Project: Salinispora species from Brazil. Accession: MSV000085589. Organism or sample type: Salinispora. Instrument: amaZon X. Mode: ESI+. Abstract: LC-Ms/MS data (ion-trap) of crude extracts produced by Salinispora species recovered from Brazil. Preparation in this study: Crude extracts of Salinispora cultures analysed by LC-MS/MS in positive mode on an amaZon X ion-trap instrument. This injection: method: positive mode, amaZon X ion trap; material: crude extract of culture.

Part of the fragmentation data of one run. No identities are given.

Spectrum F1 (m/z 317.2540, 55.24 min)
strong (>30%): 271.012 298.086
medium (5-30%): 261.116 272.143

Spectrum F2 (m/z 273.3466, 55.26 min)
strong (>30%): 226.930 254.990

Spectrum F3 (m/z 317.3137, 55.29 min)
strong (>30%): 227.991 273.086

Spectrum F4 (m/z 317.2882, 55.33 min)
strong (>30%): 256.117 288.055

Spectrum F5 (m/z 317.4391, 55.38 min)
strong (>30%): 226.179

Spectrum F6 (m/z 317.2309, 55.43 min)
strong (>30%): 244.330

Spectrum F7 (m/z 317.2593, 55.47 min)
strong (>30%): 271.027 273.179

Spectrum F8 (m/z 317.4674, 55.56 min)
strong (>30%): 256.367 273.148

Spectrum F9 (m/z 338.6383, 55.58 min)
strong (>30%): 303.325 321.307
medium (5-30%): 304.356 322.290
weak (<5%): 205.115 207.202 221.201 233.260 247.224 254.186

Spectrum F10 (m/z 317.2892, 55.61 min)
strong (>30%): 272.179

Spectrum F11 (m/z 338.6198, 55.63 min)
strong (>30%): 303.308 321.275
medium (5-30%): 207.204 212.184 219.148 240.250 254.234 268.203 282.242 304.332 322.286
weak (<5%): 221.165 247.183 251.165

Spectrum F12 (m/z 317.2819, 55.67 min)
strong (>30%): 273.148

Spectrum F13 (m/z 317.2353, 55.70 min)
strong (>30%): 316.273

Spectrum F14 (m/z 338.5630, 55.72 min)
strong (>30%): 303.286 321.316
medium (5-30%): 205.163 219.151 223.178 226.245 233.277 254.205 268.243 304.336 322.306
weak (<5%): 237.189

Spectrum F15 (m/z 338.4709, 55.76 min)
strong (>30%): 303.277 321.305
medium (5-30%): 205.098 212.201 233.197 304.342 322.257
weak (<5%): 219.155 221.138 251.200

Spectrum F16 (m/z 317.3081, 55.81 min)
strong (>30%): 213.086 215.992 299.055

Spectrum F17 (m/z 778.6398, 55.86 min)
strong (>30%): 688.291 689.288
medium (5-30%): 688.452 720.300 746.284

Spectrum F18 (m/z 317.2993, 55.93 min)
strong (>30%): 219.023 224.272 243.148 247.116 256.180 271.149 273.147

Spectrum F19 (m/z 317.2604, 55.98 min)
strong (>30%): 255.210 298.336

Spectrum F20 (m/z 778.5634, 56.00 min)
strong (>30%): 688.298 689.312
medium (5-30%): 688.491 720.297 746.297 747.295

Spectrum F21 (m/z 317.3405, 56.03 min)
strong (>30%): 261.116

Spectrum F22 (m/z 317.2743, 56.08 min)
strong (>30%): 249.991

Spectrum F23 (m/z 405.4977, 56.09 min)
strong (>30%): 293.125 335.164 359.142
medium (5-30%): 268.899 274.992 277.148 312.898 321.148 322.172 363.148 377.117
weak (<5%): 296.116

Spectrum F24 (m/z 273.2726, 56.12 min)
strong (>30%): 254.179

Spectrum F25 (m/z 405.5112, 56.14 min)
strong (>30%): 293.069 335.214 339.305
medium (5-30%): 215.055 235.054 268.929 293.249 294.117 317.273 322.210 327.992 331.273 337.898 346.122 359.160 364.085
weak (<5%): 321.398

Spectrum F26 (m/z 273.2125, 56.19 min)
strong (>30%): 228.086

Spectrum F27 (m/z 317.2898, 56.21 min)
strong (>30%): 245.054 298.180 300.055

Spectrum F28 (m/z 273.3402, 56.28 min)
strong (>30%): 229.149

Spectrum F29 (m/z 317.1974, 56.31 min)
strong (>30%): 216.958

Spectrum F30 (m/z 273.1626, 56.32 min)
strong (>30%): 254.335

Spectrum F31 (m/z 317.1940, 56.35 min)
strong (>30%): 258.054

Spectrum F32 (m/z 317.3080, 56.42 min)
strong (>30%): 261.022 270.991

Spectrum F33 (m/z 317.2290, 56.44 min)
strong (>30%): 273.179

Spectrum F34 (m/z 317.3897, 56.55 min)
strong (>30%): 271.055 299.961

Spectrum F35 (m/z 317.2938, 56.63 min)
strong (>30%): 249.960 262.086

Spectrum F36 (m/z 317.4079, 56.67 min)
strong (>30%): 231.804 260.148

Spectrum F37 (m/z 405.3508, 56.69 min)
strong (>30%): 293.164 294.192 321.253 335.212
medium (5-30%): 236.147 266.023 268.948 278.148 292.273 320.962 336.055 336.692 344.211 345.213 348.992 359.096 359.195 359.961 361.086 363.117 372.117 386.241

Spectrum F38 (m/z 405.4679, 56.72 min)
strong (>30%): 293.129 335.199
medium (5-30%): 293.270 294.168 321.147 337.180 338.086 359.105 360.179
weak (<5%): 315.147 364.022

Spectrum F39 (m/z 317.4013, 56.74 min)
strong (>30%): 245.148 300.180
medium (5-30%): 261.147 299.116

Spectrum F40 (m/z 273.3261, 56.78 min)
strong (>30%): 254.211

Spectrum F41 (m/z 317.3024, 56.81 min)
strong (>30%): 271.053

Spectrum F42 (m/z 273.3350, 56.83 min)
strong (>30%): 227.055

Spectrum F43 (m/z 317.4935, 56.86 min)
strong (>30%): 271.055

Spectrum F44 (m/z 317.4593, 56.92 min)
strong (>30%): 226.335 229.085

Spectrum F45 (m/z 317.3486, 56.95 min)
strong (>30%): 272.055

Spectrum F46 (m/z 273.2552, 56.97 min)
strong (>30%): 255.148

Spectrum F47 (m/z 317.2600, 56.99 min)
strong (>30%): 271.011 300.242

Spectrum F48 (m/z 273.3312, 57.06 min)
strong (>30%): 254.117

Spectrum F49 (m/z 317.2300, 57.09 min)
strong (>30%): 215.147 244.179 255.208 298.304

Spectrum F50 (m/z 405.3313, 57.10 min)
strong (>30%): 293.153 335.171 359.215
medium (5-30%): 284.117 293.992 335.377 336.117 337.179 349.117 350.179 361.212 363.930 369.244 375.430 377.273 382.084
weak (<5%): 235.055 269.214 277.247 321.210

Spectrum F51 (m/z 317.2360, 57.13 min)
strong (>30%): 256.330

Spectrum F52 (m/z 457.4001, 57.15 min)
strong (>30%): 261.087 313.106 369.203
medium (5-30%): 217.023 262.166 281.211 313.259 314.097 335.149 343.069 370.188 371.142 388.080 420.190 429.243
weak (<5%): 352.180 389.178 411.343

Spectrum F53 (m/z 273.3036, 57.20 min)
strong (>30%): 230.992 255.180

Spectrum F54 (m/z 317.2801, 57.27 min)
strong (>30%): 225.898 300.117
medium (5-30%): 273.117

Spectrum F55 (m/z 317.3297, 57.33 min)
strong (>30%): 249.053 261.092 273.461

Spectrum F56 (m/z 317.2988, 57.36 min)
strong (>30%): 271.116

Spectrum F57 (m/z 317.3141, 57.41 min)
strong (>30%): 217.148 245.054 261.054 271.100

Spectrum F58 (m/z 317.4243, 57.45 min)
strong (>30%): 271.205 276.117
medium (5-30%): 271.360

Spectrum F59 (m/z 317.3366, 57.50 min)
strong (>30%): 217.148
medium (5-30%): 261.024 298.929

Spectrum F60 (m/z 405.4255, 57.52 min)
strong (>30%): 293.202 335.177
medium (5-30%): 235.210 271.180 291.242 293.294 295.087 321.225 335.362 336.180 349.179 359.148 370.181 386.292 387.304

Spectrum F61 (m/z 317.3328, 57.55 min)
strong (>30%): 289.179 299.242
medium (5-30%): 226.074

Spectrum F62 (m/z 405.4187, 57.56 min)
strong (>30%): 293.124 335.248
medium (5-30%): 236.148 249.171 294.129 321.178 336.188 359.109 359.301 360.051 360.361 367.336 368.399
weak (<5%): 387.244

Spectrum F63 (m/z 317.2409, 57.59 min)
strong (>30%): 247.273
